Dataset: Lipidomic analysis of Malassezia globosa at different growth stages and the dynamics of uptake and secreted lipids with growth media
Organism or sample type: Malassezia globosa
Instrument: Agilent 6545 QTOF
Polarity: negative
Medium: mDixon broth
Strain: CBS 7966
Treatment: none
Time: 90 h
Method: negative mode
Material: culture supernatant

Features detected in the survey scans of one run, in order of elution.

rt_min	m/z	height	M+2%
7.27	220.028	1.1e3	-
7.28	217.034	1.4e3	-
7.31	239.060	2.9e3	-
7.31	451.293	2.0e3	-
7.31	430.334	2.0e3	-
7.32	239.096	1.3e3	-
7.32	421.280	1.3e3	-
7.32	132.923	1.2e3	-
7.32	240.060	1.0e3	-
7.32	669.494	1.6e3	-
7.32	473.310	1.6e3	-
7.32	104.997	1.2e3	-
7.32	674.503	1.2e3	-
7.32	712.554	1.1e3	-
7.32	439.344	1.1e3	-
7.32	340.236	1.1e3	-
7.33	458.261	2.8e3	-
7.33	451.327	2.5e3	-
7.33	668.496	2.2e3	-
7.33	256.267	1.9e3	-
7.33	368.318	1.8e3	-
7.33	641.482	1.8e3	-
7.33	105.017	1.7e3	-
7.33	481.334	1.7e3	-
7.33	442.250	1.6e3	-
7.33	443.301	1.6e3	-
7.33	117.001	1.5e3	-
7.33	321.213	1.5e3	-
7.33	353.202	1.4e3	-
7.33	369.245	1.4e3	-
7.33	667.535	1.2e3	-
7.33	425.260	1.2e3	-
7.33	430.250	1.1e3	-
7.33	441.257	1.1e3	-
7.33	361.238	1.0e3	-
7.33	471.383	1.0e3	-
7.33	428.251	1.0e3	-
7.33	459.258	3.1e3	-
7.33	309.175	2.8e3	-
7.33	413.257	2.7e3	-
7.33	457.262	2.6e3	-
7.33	596.478	2.6e3	-
7.33	746.616	2.4e3	-
7.33	457.299	2.2e3	-
7.33	443.246	2.0e3	-
7.33	139.007	2.0e3	-
7.33	793.714	1.9e3	-
7.33	388.247	1.8e3	-
7.33	401.235	1.8e3	-
7.33	191.016	1.7e3	-
7.33	146.011	1.4e3	-
7.33	449.311	1.3e3	-
7.33	489.280	1.3e3	-
7.33	665.462	1.3e3	-
7.33	429.270	1.3e3	-
7.33	104.021	1.2e3	-
7.33	463.326	1.2e3	-
7.33	670.498	1.2e3	-
7.33	400.238	1.1e3	-
7.33	533.458	1.1e3	-
7.33	456.265	1.1e3	-
7.33	1199.928	1.1e3	-
7.33	667.498	1.0e3	-
7.34	745.612	2.7e3	-
7.34	389.252	2.7e3	-
7.34	133.011	2.6e3	-
7.34	431.253	1.9e3	-
7.34	355.159	1.8e3	-
7.34	294.183	1.7e3	-
7.34	341.233	1.6e3	-
7.34	640.486	1.6e3	-
7.34	327.237	1.4e3	-
7.34	343.249	1.3e3	-
7.34	410.329	1.3e3	-
7.34	430.269	1.2e3	-
7.34	303.200	1.1e3	-
7.34	395.264	2.7e3	-
7.34	301.239	2.4e3	-
7.34	281.249	2.4e3	-
7.34	381.249	1.5e3	-
7.34	275.170	1.3e3	-
7.34	584.481	1.1e3	-
7.35	744.426	2.9e3	-
7.35	355.287	1.8e3	-
7.35	313.218	1.4e3	-
7.35	452.329	1.1e3	-
7.35	565.381	1.0e3	-
7.36	165.041	1.5e3	-
7.36	473.282	1.1e3	-
7.36	313.079	2.1e3	-
7.37	417.324	2.5e3	-
7.37	223.029	2.4e3	-
7.40	157.015	2.3e3	-
7.41	170.833	2.3e3	-
7.41	129.021	1.2e3	-
7.41	982.990	2.1e3	-
7.41	174.007	2.0e3	-
7.41	113.002	1.4e3	-
7.41	136.862	1.3e3	-
7.41	247.024	1.2e3	-
7.42	175.004	2.9e3	-
7.42	147.008	1.7e3	-
7.42	104.997	1.2e3	-
7.43	486.313	2.2e3	-
7.43	477.345	1.8e3	-
7.43	201.022	1.6e3	-
7.43	186.007	1.2e3	-
7.43	168.836	1.9e3	-
7.43	331.265	1.4e3	-
7.43	248.025	1.3e3	-
7.43	245.029	1.1e3	-
7.43	174.024	1.1e3	-
7.44	234.028	1.1e3	-
7.45	175.021	1.6e3	-
7.45	249.021	1.4e3	-
7.45	232.013	1.3e3	-
7.46	515.323	2.1e3	-
7.46	130.000	2.0e3	-
7.46	172.830	1.9e3	-
7.46	514.325	1.5e3	-
7.46	190.019	1.5e3	-
7.46	246.026	1.1e3	-
7.47	128.999	1.3e3	-
7.47	187.004	1.5e3	-
7.47	700.518	1.4e3	-
7.47	231.012	1.1e3	-
7.48	233.009	1.6e3	-
7.49	689.540	1.2e3	-
7.50	416.326	1.1e3	-
7.51	109.041	1.4e3	-
7.52	417.323	3.1e3	-
7.52	223.029	2.8e3	-
7.52	139.007	1.6e3	-
7.53	236.105	1.1e3	-
7.53	451.293	3.0e3	-
7.53	327.292	2.5e3	-
7.53	314.080	1.5e3	-
7.53	427.252	1.1e3	-
7.53	221.155	1.1e3	-
7.53	725.643	1.0e3	-
7.54	421.228	2.6e3	-
7.54	469.262	2.5e3	-
7.54	369.264	1.8e3	54
7.54	468.266	1.8e3	-
7.54	381.175	1.7e3	-
7.54	410.328	1.6e3	-
7.54	457.264	1.5e3	-
7.54	429.268	1.5e3	-
7.54	425.260	1.4e3	-
7.54	303.201	1.4e3	-
7.54	651.517	1.3e3	-
7.54	353.202	1.3e3	-
7.54	104.021	1.3e3	-
7.54	465.307	1.2e3	-
7.54	692.517	1.2e3	-
7.54	929.802	1.2e3	-
7.54	471.298	1.1e3	-
7.54	585.489	1.0e3	-
7.54	486.273	1.0e3	-
7.54	399.258	3.1e3	-
7.54	676.522	2.8e3	-
7.54	421.229	2.6e3	-
7.54	395.263	2.4e3	37
7.54	414.266	2.2e3	-
7.54	449.312	1.9e3	-
7.54	720.529	1.8e3	-
7.54	648.509	1.6e3	-
7.54	275.169	1.6e3	-
7.54	456.267	1.5e3	-
7.54	398.261	1.4e3	-
7.54	465.342	1.3e3	-
7.54	399.294	1.3e3	-
7.54	456.283	1.2e3	-
7.54	239.097	1.2e3	-
7.54	455.264	1.2e3	-
7.54	482.281	1.1e3	-
7.54	299.027	1.1e3	-
7.54	435.296	1.1e3	-
7.55	439.273	3.1e3	-
7.55	133.012	2.7e3	-
7.55	415.269	2.7e3	-
7.55	721.527	2.6e3	-
7.55	132.016	2.4e3	-
7.55	443.301	2.2e3	-
7.55	309.174	2.1e3	-
7.55	693.551	1.6e3	26
7.55	463.327	1.6e3	-
7.55	459.299	1.6e3	-
7.55	693.513	1.6e3	-
7.55	483.281	1.5e3	-
7.55	353.251	1.3e3	-
7.55	915.766	1.3e3	-
7.55	279.234	1.2e3	-
7.55	367.248	1.1e3	-
7.55	634.511	1.0e3	-
7.55	473.284	1.0e3	-
7.55	105.017	2.5e3	-
7.55	750.534	2.4e3	-
7.55	381.234	2.2e3	-
7.55	473.311	1.6e3	-
